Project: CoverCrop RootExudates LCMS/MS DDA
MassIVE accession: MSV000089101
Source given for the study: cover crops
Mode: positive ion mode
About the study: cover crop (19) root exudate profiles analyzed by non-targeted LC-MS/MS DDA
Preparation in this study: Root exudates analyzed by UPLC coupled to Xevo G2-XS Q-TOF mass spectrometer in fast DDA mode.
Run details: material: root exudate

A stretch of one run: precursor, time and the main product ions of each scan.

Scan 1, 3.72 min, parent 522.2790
mz 107.045 intens 20
mz 107.090 intens 33
mz 116.105 intens 16
mz 153.091 intens 21
mz 217.074 intens 28
mz 237.104 intens 23
mz 245.097 intens 19
mz 258.179 intens 20
mz 266.155 intens 40
mz 273.014 intens 20
mz 325.166 intens 19
mz 331.110 intens 25
mz 358.269 intens 17
mz 361.063 intens 17
mz 364.233 intens 24
mz 365.268 intens 16
mz 366.235 intens 16
mz 372.204 intens 23
mz 391.188 intens 17
mz 423.220 intens 17
mz 440.049 intens 18
mz 442.237 intens 22
mz 444.499 intens 17
mz 447.148 intens 16
mz 464.250 intens 33
mz 506.063 intens 18
mz 519.045 intens 19
mz 522.280 intens 100

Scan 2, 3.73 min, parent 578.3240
mz 110.071 intens 79
mz 127.087 intens 54
mz 129.055 intens 52
mz 133.088 intens 83
mz 156.088 intens 52
mz 163.113 intens 73
mz 169.109 intens 71
mz 194.123 intens 56
mz 199.107 intens 60
mz 221.088 intens 54
mz 230.108 intens 48
mz 239.149 intens 50
mz 275.119 intens 65
mz 320.167 intens 54
mz 326.122 intens 63
mz 335.115 intens 52
mz 360.095 intens 54
mz 362.106 intens 52
mz 379.137 intens 56
mz 415.125 intens 92
mz 433.115 intens 71
mz 448.191 intens 48
mz 449.143 intens 62
mz 503.289 intens 58
mz 507.282 intens 77
mz 518.122 intens 98
mz 525.160 intens 52
mz 561.273 intens 100

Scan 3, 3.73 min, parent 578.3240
mz 86.097 intens 52
mz 99.042 intens 55
mz 110.068 intens 38
mz 133.091 intens 88
mz 137.067 intens 100
mz 175.099 intens 42
mz 217.159 intens 53
mz 219.127 intens 47
mz 234.042 intens 58
mz 256.162 intens 45
mz 277.004 intens 88
mz 310.125 intens 50
mz 345.133 intens 50
mz 345.217 intens 44
mz 346.077 intens 38
mz 364.098 intens 39
mz 411.118 intens 83
mz 415.674 intens 56
mz 428.123 intens 45
mz 472.982 intens 94
mz 480.297 intens 36
mz 498.072 intens 48
mz 506.337 intens 50
mz 542.303 intens 64
mz 542.713 intens 70
mz 555.673 intens 44
mz 561.328 intens 77
mz 578.318 intens 64

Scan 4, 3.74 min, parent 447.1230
mz 149.022 intens 9
mz 155.108 intens 8
mz 156.142 intens 16
mz 157.041 intens 10
mz 179.023 intens 13
mz 179.034 intens 90
mz 180.033 intens 10
mz 185.070 intens 13
mz 191.098 intens 9
mz 215.058 intens 100
mz 251.175 intens 10
mz 273.085 intens 14
mz 273.095 intens 51
mz 273.108 intens 31
mz 274.070 intens 8
mz 332.157 intens 19
mz 343.086 intens 8
mz 343.105 intens 26
mz 346.052 intens 12
mz 349.653 intens 8
mz 385.196 intens 9
mz 386.268 intens 9
mz 389.106 intens 33
mz 390.110 intens 8
mz 390.138 intens 12
mz 411.191 intens 9
mz 430.234 intens 12
mz 441.176 intens 10

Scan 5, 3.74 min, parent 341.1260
mz 92.057 intens 23
mz 98.100 intens 35
mz 109.100 intens 30
mz 112.113 intens 64
mz 121.088 intens 37
mz 140.147 intens 22
mz 142.092 intens 38
mz 166.088 intens 23
mz 178.066 intens 46
mz 192.075 intens 38
mz 197.088 intens 24
mz 198.147 intens 26
mz 201.091 intens 26
mz 206.122 intens 26
mz 213.046 intens 100
mz 223.073 intens 34
mz 224.128 intens 26
mz 237.117 intens 23
mz 251.148 intens 24
mz 253.107 intens 43
mz 255.128 intens 32
mz 260.090 intens 23
mz 301.061 intens 33
mz 305.229 intens 34
mz 323.151 intens 61
mz 323.239 intens 29
mz 324.216 intens 24
mz 324.254 intens 32

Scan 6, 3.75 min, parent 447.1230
mz 91.058 intens 23
mz 99.013 intens 34
mz 146.111 intens 17
mz 157.051 intens 24
mz 158.056 intens 13
mz 169.048 intens 13
mz 174.149 intens 19
mz 179.033 intens 58
mz 192.090 intens 18
mz 199.060 intens 12
mz 214.148 intens 16
mz 215.051 intens 100
mz 215.092 intens 19
mz 216.054 intens 23
mz 273.093 intens 50
mz 273.105 intens 91
mz 299.134 intens 16
mz 330.110 intens 12
mz 331.159 intens 16
mz 343.095 intens 50
mz 343.113 intens 15
mz 371.089 intens 20
mz 386.280 intens 12
mz 389.095 intens 24
mz 389.108 intens 22
mz 429.140 intens 26
mz 430.148 intens 14
mz 430.260 intens 13

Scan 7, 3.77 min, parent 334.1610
mz 116.110 intens 35
mz 133.079 intens 29
mz 136.114 intens 33
mz 148.041 intens 50
mz 148.075 intens 40
mz 171.112 intens 39
mz 172.140 intens 39
mz 174.094 intens 32
mz 176.107 intens 33
mz 177.031 intens 46
mz 186.130 intens 28
mz 190.139 intens 33
mz 202.124 intens 39
mz 206.126 intens 29
mz 210.151 intens 31
mz 216.098 intens 31
mz 232.027 intens 100
mz 234.113 intens 38
mz 234.145 intens 33
mz 252.120 intens 65
mz 252.135 intens 28
mz 253.096 intens 64
mz 253.125 intens 44
mz 256.182 intens 67
mz 259.166 intens 33
mz 294.108 intens 39
mz 317.155 intens 29
mz 317.191 intens 65

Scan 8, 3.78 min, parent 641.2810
mz 108.048 intens 3
mz 127.040 intens 4
mz 171.089 intens 2
mz 222.097 intens 5
mz 243.128 intens 3
mz 284.134 intens 2
mz 295.043 intens 2
mz 344.210 intens 3
mz 369.121 intens 2
mz 371.126 intens 4
mz 373.967 intens 5
mz 375.063 intens 2
mz 376.149 intens 2
mz 400.068 intens 2
mz 420.083 intens 2
mz 430.944 intens 2
mz 446.262 intens 4
mz 454.157 intens 4
mz 499.096 intens 2
mz 543.674 intens 4
mz 574.574 intens 2
mz 583.277 intens 2
mz 584.235 intens 2
mz 595.593 intens 2
mz 606.223 intens 3
mz 620.867 intens 2
mz 623.213 intens 5
mz 641.286 intens 100

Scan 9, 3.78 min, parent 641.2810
mz 148.068 intens 71
mz 156.080 intens 64
mz 203.100 intens 30
mz 256.105 intens 41
mz 338.283 intens 55
mz 347.126 intens 33
mz 389.093 intens 32
mz 393.032 intens 34
mz 393.089 intens 41
mz 409.283 intens 39
mz 422.001 intens 59
mz 423.105 intens 37
mz 428.864 intens 100
mz 433.108 intens 33
mz 447.212 intens 36
mz 451.313 intens 30
mz 474.253 intens 30
mz 479.197 intens 42
mz 486.367 intens 30
mz 495.291 intens 32
mz 500.259 intens 34
mz 553.135 intens 32
mz 561.251 intens 47
mz 597.174 intens 33
mz 597.470 intens 66
mz 600.780 intens 33
mz 623.234 intens 37
mz 624.193 intens 33

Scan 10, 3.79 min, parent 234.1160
mz 77.036 intens 13
mz 79.056 intens 45
mz 83.084 intens 10
mz 83.093 intens 9
mz 106.067 intens 27
mz 107.049 intens 25
mz 109.101 intens 8
mz 124.076 intens 6
mz 131.094 intens 6
mz 134.061 intens 6
mz 135.041 intens 100
mz 135.050 intens 80
mz 135.056 intens 32
mz 144.079 intens 5
mz 146.100 intens 6
mz 150.145 intens 7
mz 152.065 intens 9
mz 153.068 intens 21
mz 159.117 intens 6
mz 160.108 intens 6
mz 169.060 intens 15
mz 169.073 intens 15
mz 174.073 intens 7
mz 174.132 intens 6
mz 176.056 intens 7
mz 216.030 intens 23
mz 218.158 intens 8
mz 231.030 intens 6

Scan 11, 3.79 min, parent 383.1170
mz 103.054 intens 8
mz 111.047 intens 7
mz 112.110 intens 7
mz 112.117 intens 8
mz 118.957 intens 5
mz 126.130 intens 5
mz 127.019 intens 5
mz 137.095 intens 5
mz 149.023 intens 100
mz 166.092 intens 5
mz 174.091 intens 5
mz 181.050 intens 6
mz 207.063 intens 48
mz 207.077 intens 21
mz 208.069 intens 10
mz 212.978 intens 6
mz 213.051 intens 7
mz 215.978 intens 6
mz 222.115 intens 5
mz 228.153 intens 5
mz 238.064 intens 5
mz 260.020 intens 5
mz 267.102 intens 7
mz 289.092 intens 9
mz 301.081 intens 5
mz 353.203 intens 5
mz 365.166 intens 5
mz 365.205 intens 6

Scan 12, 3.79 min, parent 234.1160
mz 77.038 intens 4
mz 79.053 intens 24
mz 79.060 intens 5
mz 83.090 intens 5
mz 98.997 intens 2
mz 103.056 intens 3
mz 106.058 intens 3
mz 106.066 intens 8
mz 107.049 intens 33
mz 115.058 intens 2
mz 117.071 intens 3
mz 119.093 intens 3
mz 129.041 intens 2
mz 135.046 intens 100
mz 135.056 intens 17
mz 153.067 intens 4
mz 157.102 intens 2
mz 157.108 intens 3
mz 159.074 intens 2
mz 160.074 intens 3
mz 161.117 intens 5
mz 169.059 intens 2
mz 172.116 intens 3
mz 188.103 intens 3
mz 191.135 intens 3
mz 199.989 intens 3
mz 206.114 intens 2
mz 216.033 intens 8

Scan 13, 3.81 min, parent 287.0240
mz 97.028 intens 31
mz 106.075 intens 54
mz 121.103 intens 31
mz 122.069 intens 57
mz 124.121 intens 37
mz 125.101 intens 73
mz 137.098 intens 28
mz 150.063 intens 38
mz 153.016 intens 53
mz 154.076 intens 32
mz 154.983 intens 33
mz 157.097 intens 53
mz 161.022 intens 51
mz 162.066 intens 35
mz 163.084 intens 35
mz 165.074 intens 32
mz 173.094 intens 100
mz 179.093 intens 29
mz 188.120 intens 28
mz 199.013 intens 41
mz 201.084 intens 32
mz 201.094 intens 37
mz 206.119 intens 88
mz 222.014 intens 33
mz 223.079 intens 44
mz 225.123 intens 27
mz 252.110 intens 62
mz 276.754 intens 36

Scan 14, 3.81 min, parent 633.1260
mz 91.052 intens 6
mz 185.042 intens 8
mz 217.090 intens 5
mz 237.983 intens 7
mz 245.039 intens 8
mz 263.090 intens 7
mz 277.112 intens 7
mz 287.008 intens 4
mz 335.145 intens 6
mz 338.999 intens 5
mz 340.697 intens 6
mz 376.220 intens 5
mz 430.149 intens 5
mz 435.201 intens 6
mz 471.096 intens 100
mz 472.088 intens 23
mz 472.112 intens 9
mz 478.790 intens 8
mz 487.060 intens 6
mz 496.704 intens 6
mz 537.240 intens 6
mz 556.202 intens 5
mz 569.264 intens 5
mz 589.138 intens 5
mz 601.143 intens 6
mz 607.288 intens 9
mz 615.255 intens 5
mz 630.329 intens 5

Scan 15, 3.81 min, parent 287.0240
mz 77.005 intens 32
mz 84.046 intens 24
mz 94.073 intens 21
mz 95.053 intens 27
mz 111.047 intens 19
mz 135.044 intens 22
mz 137.029 intens 24
mz 140.148 intens 19
mz 153.023 intens 26
mz 160.060 intens 32
mz 160.993 intens 38
mz 165.098 intens 48
mz 167.111 intens 26
mz 173.075 intens 100
mz 180.148 intens 28
mz 181.098 intens 21
mz 181.108 intens 20
mz 186.090 intens 19
mz 187.036 intens 41
mz 188.104 intens 43
mz 194.147 intens 26
mz 202.125 intens 25
mz 206.117 intens 28
mz 225.095 intens 23
mz 242.108 intens 21
mz 245.060 intens 39
mz 247.112 intens 39
mz 270.200 intens 18

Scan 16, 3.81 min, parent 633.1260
mz 189.036 intens 15
mz 224.156 intens 8
mz 244.164 intens 12
mz 321.099 intens 17
mz 337.159 intens 8
mz 359.214 intens 8
mz 371.074 intens 9
mz 389.105 intens 13
mz 408.777 intens 11
mz 419.011 intens 8
mz 420.121 intens 8
mz 459.823 intens 16
mz 471.087 intens 100
mz 471.110 intens 25
mz 471.968 intens 8
mz 472.096 intens 21
mz 478.520 intens 12
mz 479.172 intens 9
mz 514.279 intens 8
mz 519.492 intens 17
mz 523.553 intens 12
mz 560.243 intens 9
mz 567.275 intens 8
mz 591.181 intens 20
mz 592.135 intens 9
mz 596.694 intens 11
mz 608.697 intens 13
mz 615.307 intens 12

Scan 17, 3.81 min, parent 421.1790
mz 107.088 intens 53
mz 120.090 intens 82
mz 138.128 intens 43
mz 157.087 intens 29
mz 157.100 intens 36
mz 161.090 intens 31
mz 209.075 intens 100
mz 214.062 intens 33
mz 222.112 intens 29
mz 231.087 intens 28
mz 264.126 intens 35
mz 272.140 intens 52
mz 303.190 intens 41
mz 310.133 intens 52
mz 319.172 intens 30
mz 327.299 intens 30
mz 332.159 intens 37
mz 334.148 intens 28
mz 339.967 intens 39
mz 340.214 intens 58
mz 350.174 intens 48
mz 352.158 intens 31
mz 363.176 intens 37
mz 365.037 intens 50
mz 375.204 intens 28
mz 377.160 intens 32
mz 403.196 intens 45
mz 404.256 intens 49

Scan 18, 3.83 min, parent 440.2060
mz 91.062 intens 33
mz 98.035 intens 34
mz 112.117 intens 74
mz 120.079 intens 47
mz 136.081 intens 26
mz 151.111 intens 30
mz 154.133 intens 26
mz 171.117 intens 34
mz 177.098 intens 29
mz 186.069 intens 31
mz 203.079 intens 100
mz 203.090 intens 51
mz 259.075 intens 33
mz 262.056 intens 26
mz 267.168 intens 32
mz 295.219 intens 29
mz 297.085 intens 36
mz 323.019 intens 29
mz 327.174 intens 43
mz 340.082 intens 33
mz 348.205 intens 26
mz 368.142 intens 47
mz 382.151 intens 28
mz 383.141 intens 38
mz 394.173 intens 43
mz 421.940 intens 40
mz 423.160 intens 36
mz 423.186 intens 36

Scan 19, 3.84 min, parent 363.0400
mz 93.077 intens 27
mz 97.063 intens 28
mz 103.048 intens 26
mz 112.119 intens 42
mz 124.114 intens 40
mz 128.075 intens 33
mz 148.079 intens 27
mz 178.975 intens 26
mz 203.151 intens 30
mz 215.050 intens 61
mz 215.064 intens 31
mz 220.130 intens 45
mz 238.151 intens 100
mz 246.132 intens 41
mz 246.165 intens 49
mz 247.066 intens 60
mz 273.153 intens 50
mz 282.160 intens 34
mz 282.171 intens 31
mz 291.211 intens 37
mz 292.202 intens 26
mz 302.197 intens 30
mz 323.150 intens 68
mz 323.168 intens 56
mz 331.149 intens 42
mz 346.139 intens 28
mz 346.185 intens 25
mz 346.228 intens 33

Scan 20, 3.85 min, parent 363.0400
mz 123.085 intens 36
mz 132.086 intens 27
mz 140.115 intens 29
mz 146.067 intens 54
mz 148.118 intens 35
mz 149.024 intens 29
mz 149.035 intens 25
mz 152.074 intens 29
mz 160.120 intens 31
mz 173.065 intens 36
mz 203.047 intens 27
mz 205.145 intens 35
mz 206.127 intens 51
mz 215.051 intens 100
mz 220.134 intens 33
mz 228.088 intens 33
mz 234.124 intens 42
mz 236.212 intens 36
mz 247.056 intens 35
mz 247.065 intens 69
mz 258.197 intens 30
mz 260.975 intens 28
mz 265.165 intens 43
mz 282.166 intens 49
mz 304.127 intens 48
mz 320.220 intens 24
mz 335.112 intens 33
mz 345.139 intens 30

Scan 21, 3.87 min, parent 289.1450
mz 74.059 intens 3
mz 79.053 intens 3
mz 96.053 intens 4
mz 102.053 intens 3
mz 103.058 intens 3
mz 132.081 intens 3
mz 137.110 intens 3
mz 148.108 intens 7
mz 148.122 intens 3
mz 158.097 intens 14
mz 160.111 intens 6
mz 189.082 intens 3
mz 199.035 intens 3
mz 200.106 intens 3
mz 200.114 intens 4
mz 202.170 intens 3
mz 203.044 intens 3
mz 204.103 intens 100
mz 212.138 intens 3
mz 214.132 intens 10
mz 215.138 intens 6
mz 227.121 intens 4
mz 229.110 intens 3
mz 244.176 intens 7
mz 246.197 intens 4
mz 271.150 intens 3
mz 272.159 intens 8
mz 272.171 intens 5

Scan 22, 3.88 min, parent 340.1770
mz 83.053 intens 12
mz 114.096 intens 7
mz 119.086 intens 10
mz 121.100 intens 14
mz 133.099 intens 13
mz 135.143 intens 8
mz 139.074 intens 7
mz 146.061 intens 9
mz 148.117 intens 7
mz 149.099 intens 11
mz 151.073 intens 7
mz 154.013 intens 7
mz 165.095 intens 8
mz 173.064 intens 9
mz 176.108 intens 22
mz 177.090 intens 13
mz 178.133 intens 15
mz 185.062 intens 9
mz 207.061 intens 7
mz 207.119 intens 7
mz 213.116 intens 16
mz 222.111 intens 100
mz 222.122 intens 50
mz 223.119 intens 34
mz 259.121 intens 12
mz 277.153 intens 13
mz 280.114 intens 8
mz 322.202 intens 18

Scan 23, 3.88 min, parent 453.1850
mz 98.095 intens 32
mz 100.109 intens 33
mz 104.113 intens 37
mz 109.074 intens 53
mz 125.097 intens 30
mz 149.023 intens 40
mz 167.892 intens 40
mz 169.139 intens 31
mz 195.186 intens 31
mz 196.132 intens 30
mz 200.140 intens 33
mz 209.161 intens 43
mz 226.146 intens 31
mz 228.092 intens 40
mz 230.076 intens 84
mz 263.076 intens 43
mz 273.189 intens 31
mz 298.145 intens 37
mz 306.191 intens 42
mz 337.325 intens 63
mz 361.222 intens 74
mz 364.122 intens 36
mz 377.057 intens 31
mz 389.188 intens 37
mz 417.201 intens 80
mz 418.189 intens 64
mz 435.335 intens 100
mz 436.282 intens 31

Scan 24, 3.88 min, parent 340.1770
mz 59.974 intens 13
mz 105.068 intens 15
mz 111.018 intens 13
mz 122.071 intens 20
mz 133.102 intens 14
mz 135.078 intens 14
mz 137.108 intens 17
mz 151.069 intens 13
mz 161.092 intens 13
mz 179.073 intens 15
mz 179.097 intens 14
mz 188.081 intens 15
mz 193.059 intens 14
mz 222.112 intens 100
mz 222.121 intens 48
mz 237.077 intens 19
mz 240.126 intens 20
mz 241.078 intens 15
mz 241.134 intens 14
mz 246.157 intens 17
mz 259.141 intens 17
mz 262.111 intens 12
mz 292.127 intens 13
mz 293.194 intens 39
mz 304.183 intens 14
mz 304.194 intens 22
mz 305.143 intens 13
mz 322.200 intens 18

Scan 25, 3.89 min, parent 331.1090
mz 98.096 intens 9
mz 105.034 intens 8
mz 109.062 intens 10
mz 153.091 intens 18
mz 158.097 intens 9
mz 162.015 intens 13
mz 165.088 intens 45
mz 169.012 intens 8
mz 183.112 intens 8
mz 185.039 intens 12
mz 187.052 intens 7
mz 187.060 intens 7
mz 199.094 intens 9
mz 199.116 intens 7
mz 202.167 intens 18
mz 211.092 intens 11
mz 215.055 intens 37
mz 215.120 intens 11
mz 227.090 intens 100
mz 232.109 intens 9
mz 233.042 intens 14
mz 245.065 intens 12
mz 250.105 intens 9
mz 252.208 intens 7
mz 261.120 intens 8
mz 277.161 intens 7
mz 285.151 intens 8
mz 308.140 intens 11

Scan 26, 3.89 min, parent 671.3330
mz 147.077 intens 46
mz 169.078 intens 34
mz 213.013 intens 34
mz 257.092 intens 28
mz 299.105 intens 35
mz 352.111 intens 25
mz 371.184 intens 24
mz 382.140 intens 53
mz 386.202 intens 28
mz 392.231 intens 31
mz 399.181 intens 25
mz 405.671 intens 100
mz 425.168 intens 25
mz 438.267 intens 32
mz 443.189 intens 35
mz 472.810 intens 24
mz 506.244 intens 26
mz 532.564 intens 25
mz 573.300 intens 26
mz 596.418 intens 30
mz 626.353 intens 31
mz 635.387 intens 31
mz 645.235 intens 26
mz 653.094 intens 24
mz 653.215 intens 38
mz 654.297 intens 31
mz 654.944 intens 26
mz 655.112 intens 24

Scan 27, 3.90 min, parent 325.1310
mz 123.051 intens 100
mz 138.136 intens 24
mz 141.946 intens 36
mz 149.026 intens 33
mz 150.137 intens 24
mz 162.100 intens 59
mz 165.068 intens 28
mz 172.977 intens 32
mz 175.014 intens 25
mz 193.107 intens 29
mz 198.974 intens 31
mz 200.068 intens 30
mz 205.072 intens 28
mz 219.096 intens 36
mz 223.153 intens 30
mz 233.217 intens 28
mz 238.115 intens 38
mz 239.159 intens 30
mz 242.956 intens 40
mz 244.053 intens 29
mz 245.160 intens 27
mz 263.157 intens 31
mz 267.093 intens 35
mz 289.166 intens 25
mz 307.090 intens 28
mz 308.160 intens 39
mz 308.185 intens 38
mz 319.970 intens 28

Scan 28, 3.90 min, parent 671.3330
mz 81.071 intens 1
mz 148.061 intens 2
mz 202.968 intens 2
mz 204.087 intens 2
mz 219.078 intens 1
mz 236.165 intens 2
mz 263.105 intens 2
mz 327.124 intens 1
mz 331.054 intens 1
mz 378.655 intens 2
mz 383.053 intens 7
mz 384.149 intens 2
mz 389.168 intens 2
mz 406.137 intens 2
mz 425.267 intens 2
mz 462.738 intens 2
mz 470.182 intens 2
mz 494.509 intens 1
mz 507.835 intens 1
mz 586.791 intens 1
mz 609.215 intens 2
mz 613.276 intens 2
mz 618.268 intens 2
mz 632.091 intens 2
mz 653.123 intens 2
mz 654.307 intens 2
mz 655.353 intens 3
mz 671.341 intens 100

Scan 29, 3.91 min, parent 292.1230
mz 108.083 intens 16
mz 120.086 intens 38
mz 130.088 intens 13
mz 136.077 intens 15
mz 143.968 intens 14
mz 146.098 intens 12
mz 149.026 intens 12
mz 160.076 intens 29
mz 164.108 intens 20
mz 176.123 intens 12
mz 188.064 intens 15
mz 188.079 intens 22
mz 188.968 intens 12
mz 191.129 intens 23
mz 198.107 intens 17
mz 203.089 intens 21
mz 204.150 intens 18
mz 206.085 intens 27
mz 210.150 intens 15
mz 213.120 intens 33
mz 213.200 intens 12
mz 214.125 intens 22
mz 231.091 intens 100
mz 235.103 intens 12
mz 251.083 intens 17
mz 252.103 intens 13
mz 274.149 intens 16
mz 275.196 intens 14

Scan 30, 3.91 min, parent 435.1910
mz 138.129 intens 10
mz 138.139 intens 4
mz 140.142 intens 6
mz 155.155 intens 25
mz 156.137 intens 4
mz 167.083 intens 5
mz 171.150 intens 4
mz 193.055 intens 4
mz 210.145 intens 4
mz 222.116 intens 4
mz 224.142 intens 4
mz 227.122 intens 6
mz 228.129 intens 4
mz 230.906 intens 5
mz 237.156 intens 7
mz 237.234 intens 85
mz 237.249 intens 14
mz 238.236 intens 8
mz 253.160 intens 4
mz 255.175 intens 25
mz 255.247 intens 100
mz 256.241 intens 19
mz 335.231 intens 31
mz 337.249 intens 44
mz 337.267 intens 7
mz 338.254 intens 11
mz 356.263 intens 4
mz 435.186 intens 10

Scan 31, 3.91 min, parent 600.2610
mz 122.027 intens 6
mz 155.070 intens 6
mz 184.128 intens 8
mz 184.142 intens 12
mz 258.171 intens 11
mz 266.218 intens 28
mz 284.219 intens 7
mz 315.132 intens 7
mz 323.166 intens 6
mz 340.250 intens 100
mz 358.249 intens 14
mz 358.270 intens 24
mz 359.258 intens 8
mz 360.054 intens 6
mz 417.070 intens 6
mz 420.215 intens 42
mz 420.230 intens 24
mz 421.221 intens 11
mz 424.912 intens 9
mz 427.131 intens 6
mz 438.233 intens 14
mz 518.211 intens 10
mz 556.190 intens 9
mz 557.235 intens 8
mz 565.364 intens 7
mz 582.262 intens 13
mz 582.306 intens 9
mz 590.758 intens 6

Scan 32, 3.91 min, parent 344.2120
mz 67.055 intens 10
mz 107.092 intens 7
mz 109.099 intens 20
mz 114.100 intens 7
mz 121.109 intens 20
mz 125.103 intens 15
mz 127.118 intens 9
mz 146.071 intens 7
mz 152.108 intens 15
mz 152.116 intens 13
mz 153.095 intens 14
mz 156.137 intens 9
mz 170.119 intens 100
mz 185.060 intens 9
mz 195.059 intens 8
mz 200.108 intens 7
mz 201.070 intens 22
mz 216.140 intens 8
mz 217.116 intens 8
mz 225.078 intens 21
mz 228.175 intens 12
mz 235.126 intens 8
mz 244.149 intens 9
mz 244.167 intens 13
mz 245.138 intens 9
mz 262.121 intens 12
mz 263.131 intens 13
mz 285.122 intens 14

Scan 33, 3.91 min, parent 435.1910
mz 155.157 intens 10
mz 156.138 intens 6
mz 173.172 intens 5
mz 195.144 intens 4
mz 207.069 intens 4
mz 209.142 intens 6
mz 237.158 intens 6
mz 237.233 intens 52
mz 238.231 intens 9
mz 253.150 intens 4
mz 253.165 intens 4
mz 255.165 intens 18
mz 255.180 intens 21
mz 255.243 intens 100
mz 315.112 intens 6
mz 318.022 intens 4
mz 321.118 intens 8
mz 335.234 intens 15
mz 335.253 intens 5
mz 336.111 intens 7
mz 337.253 intens 33
mz 337.265 intens 11
mz 338.240 intens 6
mz 338.262 intens 9
mz 353.115 intens 4
mz 353.236 intens 7
mz 385.120 intens 4
mz 417.210 intens 5

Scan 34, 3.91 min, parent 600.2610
mz 116.108 intens 9
mz 177.077 intens 11
mz 258.171 intens 26
mz 266.214 intens 26
mz 267.224 intens 10
mz 284.221 intens 9
mz 320.056 intens 32
mz 335.244 intens 11
mz 340.246 intens 44
mz 340.259 intens 49
mz 341.261 intens 12
mz 358.261 intens 12
mz 358.272 intens 9
mz 359.253 intens 15
mz 363.029 intens 9
mz 372.200 intens 10
mz 378.130 intens 9
mz 405.078 intens 10
mz 413.257 intens 13
mz 420.217 intens 100
mz 421.217 intens 17
mz 438.230 intens 13
mz 439.257 intens 11
mz 453.108 intens 11
mz 460.211 intens 10
mz 490.254 intens 12
mz 516.533 intens 12
mz 561.077 intens 12

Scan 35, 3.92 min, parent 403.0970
mz 113.027 intens 6
mz 120.084 intens 7
mz 134.120 intens 6
mz 141.099 intens 5
mz 152.058 intens 41
mz 153.043 intens 5
mz 157.052 intens 8
mz 162.128 intens 9
mz 171.065 intens 14
mz 179.110 intens 6
mz 197.043 intens 5
mz 210.089 intens 5
mz 227.047 intens 9
mz 229.069 intens 100
mz 230.067 intens 10
mz 230.121 intens 6
mz 233.033 intens 5
mz 243.093 intens 7
mz 255.137 intens 9
mz 257.053 intens 5
mz 269.103 intens 12
mz 280.066 intens 7
mz 298.181 intens 6
mz 306.135 intens 5
mz 309.214 intens 8
mz 323.149 intens 7
mz 324.225 intens 6
mz 339.106 intens 5

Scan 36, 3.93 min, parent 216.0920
mz 70.032 intens 10
mz 71.014 intens 4
mz 72.046 intens 4
mz 80.019 intens 6
mz 83.092 intens 12
mz 91.057 intens 5
mz 92.956 intens 4
mz 97.099 intens 4
mz 98.024 intens 100
mz 98.102 intens 7
mz 102.995 intens 6
mz 103.057 intens 6
mz 115.052 intens 7
mz 116.034 intens 7
mz 117.025 intens 5
mz 119.075 intens 6
mz 128.061 intens 5
mz 134.096 intens 6
mz 135.112 intens 6
mz 142.069 intens 9
mz 144.084 intens 11
mz 147.041 intens 5
mz 160.115 intens 4
mz 161.122 intens 4
mz 173.078 intens 5
mz 173.128 intens 4
mz 174.131 intens 6
mz 199.027 intens 14

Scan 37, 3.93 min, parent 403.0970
mz 112.115 intens 12
mz 135.028 intens 10
mz 139.080 intens 12
mz 152.057 intens 100
mz 174.151 intens 13
mz 176.073 intens 9
mz 177.065 intens 9
mz 179.039 intens 8
mz 182.132 intens 6
mz 186.116 intens 6
mz 197.076 intens 9
mz 207.113 intens 7
mz 225.108 intens 7
mz 229.069 intens 56
mz 229.081 intens 29
mz 265.099 intens 11
mz 269.079 intens 6
mz 276.056 intens 6
mz 287.108 intens 13
mz 287.123 intens 7
mz 307.104 intens 7
mz 315.219 intens 6
mz 321.968 intens 8
mz 322.170 intens 6
mz 328.239 intens 8
mz 339.059 intens 7
mz 367.158 intens 7
mz 399.892 intens 6

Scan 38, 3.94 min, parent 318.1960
mz 85.968 intens 8
mz 110.098 intens 12
mz 112.114 intens 100
mz 122.093 intens 8
mz 123.047 intens 17
mz 132.081 intens 12
mz 133.941 intens 12
mz 135.085 intens 13
mz 141.058 intens 10
mz 145.069 intens 9
mz 146.060 intens 15
mz 149.099 intens 8
mz 155.084 intens 10
mz 160.084 intens 17
mz 180.148 intens 8
mz 186.117 intens 10
mz 187.148 intens 7
mz 189.081 intens 14
mz 196.109 intens 17
mz 196.116 intens 7
mz 209.063 intens 11
mz 217.100 intens 14
mz 236.129 intens 19
mz 243.144 intens 11
mz 252.077 intens 8
mz 253.089 intens 7
mz 276.154 intens 12
mz 300.216 intens 11

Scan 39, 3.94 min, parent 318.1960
mz 69.056 intens 9
mz 83.085 intens 8
mz 91.061 intens 8
mz 98.101 intens 8
mz 107.089 intens 10
mz 111.046 intens 11
mz 112.083 intens 8
mz 112.112 intens 100
mz 134.096 intens 10
mz 138.090 intens 11
mz 141.113 intens 9
mz 145.073 intens 7
mz 146.057 intens 14
mz 162.848 intens 7
mz 163.085 intens 8
mz 173.134 intens 7
mz 174.090 intens 7
mz 176.038 intens 9
mz 178.127 intens 11
mz 209.062 intens 16
mz 215.987 intens 8
mz 217.015 intens 10
mz 218.120 intens 8
mz 236.131 intens 18
mz 259.098 intens 14
mz 264.167 intens 11
mz 272.207 intens 7
mz 318.198 intens 9

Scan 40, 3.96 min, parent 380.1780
mz 112.124 intens 19
mz 123.002 intens 13
mz 129.056 intens 18
mz 138.077 intens 13
mz 148.052 intens 16
mz 149.026 intens 30
mz 166.055 intens 10
mz 167.090 intens 12
mz 171.982 intens 13
mz 183.092 intens 11
mz 203.123 intens 10
mz 207.108 intens 18
mz 211.071 intens 26
mz 211.087 intens 19
mz 223.144 intens 15
mz 228.105 intens 16
mz 229.076 intens 24
mz 229.089 intens 100
mz 232.127 intens 10
mz 235.155 intens 10
mz 244.042 intens 10
mz 266.142 intens 12
mz 279.181 intens 13
mz 287.122 intens 31
mz 287.137 intens 29
mz 288.135 intens 10
mz 339.134 intens 22
mz 362.164 intens 12

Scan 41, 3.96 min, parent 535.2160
mz 72.082 intens 25
mz 97.033 intens 45
mz 112.116 intens 22
mz 174.156 intens 80
mz 179.051 intens 29
mz 179.083 intens 54
mz 287.059 intens 100
mz 288.066 intens 28
mz 299.084 intens 26
mz 321.038 intens 22
mz 325.036 intens 29
mz 329.143 intens 25
mz 334.136 intens 21
mz 371.166 intens 21
mz 375.212 intens 21
mz 413.106 intens 31
mz 414.072 intens 25
mz 438.240 intens 30
mz 449.092 intens 29
mz 449.107 intens 26
mz 449.239 intens 29
mz 455.172 intens 31
mz 455.888 intens 22
mz 459.285 intens 24
mz 473.257 intens 21
mz 477.238 intens 42
mz 508.329 intens 55
mz 518.262 intens 21

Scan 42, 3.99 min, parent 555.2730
mz 112.116 intens 27
mz 164.071 intens 29
mz 164.134 intens 33
mz 185.115 intens 29
mz 209.160 intens 25
mz 244.101 intens 35
mz 255.014 intens 29
mz 255.059 intens 33
mz 260.153 intens 31
mz 274.114 intens 25
mz 302.208 intens 38
mz 303.093 intens 34
mz 327.101 intens 36
mz 351.147 intens 27
mz 358.103 intens 31
mz 372.063 intens 58
mz 388.080 intens 38
mz 390.093 intens 61
mz 400.123 intens 27
mz 426.245 intens 42
mz 481.191 intens 28
mz 512.311 intens 35
mz 537.274 intens 25
mz 538.337 intens 29
mz 539.305 intens 29
mz 547.756 intens 26
mz 550.330 intens 32
mz 555.273 intens 100

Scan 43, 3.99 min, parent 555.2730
mz 112.113 intens 63
mz 112.121 intens 50
mz 128.093 intens 28
mz 146.068 intens 40
mz 199.095 intens 28
mz 201.081 intens 38
mz 203.086 intens 49
mz 245.981 intens 29
mz 250.111 intens 29
mz 276.056 intens 36
mz 283.084 intens 53
mz 312.137 intens 31
mz 318.235 intens 44
mz 339.287 intens 100
mz 352.685 intens 31
mz 359.074 intens 30
mz 378.015 intens 33
mz 383.223 intens 37
mz 389.702 intens 29
mz 393.191 intens 46
mz 394.322 intens 35
mz 444.164 intens 29
mz 464.122 intens 34
mz 492.242 intens 31
mz 501.569 intens 28
mz 519.303 intens 38
mz 521.118 intens 30
mz 528.264 intens 28

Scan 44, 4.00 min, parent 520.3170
mz 133.087 intens 9
mz 146.060 intens 8
mz 146.122 intens 10
mz 184.135 intens 6
mz 205.124 intens 15
mz 236.132 intens 8
mz 265.112 intens 7
mz 268.106 intens 7
mz 310.140 intens 6
mz 315.122 intens 7
mz 329.093 intens 8
mz 340.263 intens 8
mz 358.239 intens 8
mz 358.261 intens 100
mz 359.276 intens 19
mz 387.141 intens 8
mz 396.123 intens 7
mz 403.149 intens 8
mz 443.816 intens 7
mz 460.270 intens 8
mz 469.215 intens 6
mz 477.314 intens 10
mz 480.302 intens 19
mz 484.250 intens 6
mz 502.176 intens 7
mz 502.253 intens 10
mz 503.290 intens 10
mz 520.309 intens 52

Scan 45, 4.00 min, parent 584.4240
mz 118.068 intens 30
mz 149.097 intens 35
mz 171.108 intens 45
mz 210.152 intens 44
mz 218.162 intens 64
mz 242.149 intens 28
mz 244.132 intens 28
mz 259.104 intens 45
mz 301.132 intens 31
mz 314.113 intens 28
mz 322.267 intens 38
mz 339.279 intens 33
mz 351.153 intens 89
mz 375.097 intens 27
mz 402.360 intens 30
mz 412.140 intens 28
mz 416.142 intens 37
mz 420.166 intens 29
mz 421.192 intens 42
mz 436.107 intens 38
mz 459.174 intens 37
mz 484.999 intens 33
mz 504.334 intens 40
mz 531.250 intens 100
mz 547.917 intens 60
mz 566.399 intens 40
mz 567.423 intens 29
mz 568.430 intens 38

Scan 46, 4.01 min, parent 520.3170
mz 93.079 intens 7
mz 151.047 intens 6
mz 175.120 intens 7
mz 176.078 intens 10
mz 184.134 intens 8
mz 187.083 intens 11
mz 243.965 intens 17
mz 244.131 intens 11
mz 323.179 intens 7
mz 324.821 intens 7
mz 340.270 intens 17
mz 345.158 intens 10
mz 358.261 intens 100
mz 359.260 intens 29
mz 359.278 intens 6
mz 360.165 intens 6
mz 393.253 intens 8
mz 394.238 intens 7
mz 429.011 intens 10
mz 431.121 intens 6
mz 434.147 intens 7
mz 438.230 intens 7
mz 446.270 intens 12
mz 457.216 intens 6
mz 462.191 intens 8
mz 477.246 intens 6
mz 484.725 intens 22
mz 497.126 intens 8

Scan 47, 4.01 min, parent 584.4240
mz 70.067 intens 30
mz 104.105 intens 29
mz 114.095 intens 100
mz 152.088 intens 30
mz 174.160 intens 34
mz 175.155 intens 33
mz 184.071 intens 67
mz 210.150 intens 70
mz 212.105 intens 29
mz 228.167 intens 30
mz 278.025 intens 29
mz 326.147 intens 30
mz 337.105 intens 55
mz 338.223 intens 44
mz 348.096 intens 30
mz 358.255 intens 42
mz 359.151 intens 31
mz 366.090 intens 45
mz 397.174 intens 35
mz 426.233 intens 49
mz 434.147 intens 41
mz 442.176 intens 55
mz 453.335 intens 33
mz 473.345 intens 35
mz 486.314 intens 47
mz 499.176 intens 33
mz 504.081 intens 48
mz 567.396 intens 50

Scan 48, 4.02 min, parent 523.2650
mz 114.097 intens 23
mz 149.033 intens 25
mz 180.091 intens 22
mz 207.069 intens 43
mz 218.103 intens 32
mz 258.142 intens 30
mz 270.115 intens 46
mz 281.152 intens 67
mz 320.131 intens 35
mz 336.659 intens 52
mz 349.190 intens 100
mz 349.203 intens 31
mz 375.229 intens 28
mz 382.259 intens 40
mz 407.191 intens 35
mz 413.943 intens 28
mz 417.280 intens 39
mz 432.134 intens 24
mz 441.040 intens 21
mz 458.763 intens 34
mz 464.330 intens 21
mz 478.267 intens 21
mz 483.127 intens 26
mz 503.191 intens 23
mz 505.283 intens 23
mz 506.203 intens 37
mz 506.254 intens 28
mz 507.265 intens 22

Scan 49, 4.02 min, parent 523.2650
mz 70.069 intens 40
mz 112.116 intens 48
mz 121.027 intens 53
mz 174.154 intens 42
mz 178.074 intens 44
mz 208.157 intens 51
mz 209.152 intens 63
mz 258.238 intens 93
mz 279.108 intens 100
mz 286.177 intens 40
mz 307.152 intens 47
mz 312.071 intens 53
mz 319.996 intens 40
mz 325.117 intens 38
mz 349.194 intens 89
mz 350.189 intens 45
mz 383.135 intens 48
mz 389.147 intens 71
mz 438.288 intens 71
mz 455.188 intens 42
mz 459.215 intens 38
mz 464.206 intens 47
mz 465.156 intens 40
mz 478.184 intens 38
mz 487.271 intens 66
mz 505.241 intens 46
mz 505.257 intens 41
mz 506.289 intens 52

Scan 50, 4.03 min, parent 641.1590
mz 98.095 intens 11
mz 127.043 intens 23
mz 166.090 intens 10
mz 205.123 intens 12
mz 210.155 intens 22
mz 266.174 intens 16
mz 298.690 intens 10
mz 317.065 intens 83
mz 318.073 intens 22
mz 360.154 intens 12
mz 377.125 intens 11
mz 393.103 intens 12
mz 412.141 intens 10
mz 461.169 intens 10
mz 474.167 intens 10
mz 479.124 intens 100
mz 479.535 intens 12
mz 480.124 intens 60
mz 521.290 intens 11
mz 524.574 intens 19
mz 554.151 intens 18
mz 577.316 intens 11
mz 578.209 intens 14
mz 582.408 intens 11
mz 593.218 intens 19
mz 594.188 intens 11
mz 602.706 intens 20
mz 612.319 intens 10

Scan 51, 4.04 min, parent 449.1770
mz 107.084 intens 28
mz 109.062 intens 49
mz 134.124 intens 51
mz 149.023 intens 28
mz 160.119 intens 41
mz 165.056 intens 28
mz 187.013 intens 39
mz 193.121 intens 26
mz 202.098 intens 41
mz 204.123 intens 30
mz 208.155 intens 52
mz 210.138 intens 62
mz 235.132 intens 32
mz 298.100 intens 26
mz 303.164 intens 35
mz 333.117 intens 35
mz 349.007 intens 30
mz 374.158 intens 46
mz 385.205 intens 27
mz 387.211 intens 100
mz 389.175 intens 26
mz 390.093 intens 27
mz 390.199 intens 26
mz 391.193 intens 31
mz 392.194 intens 33
mz 395.218 intens 36
mz 431.222 intens 53
mz 432.255 intens 31
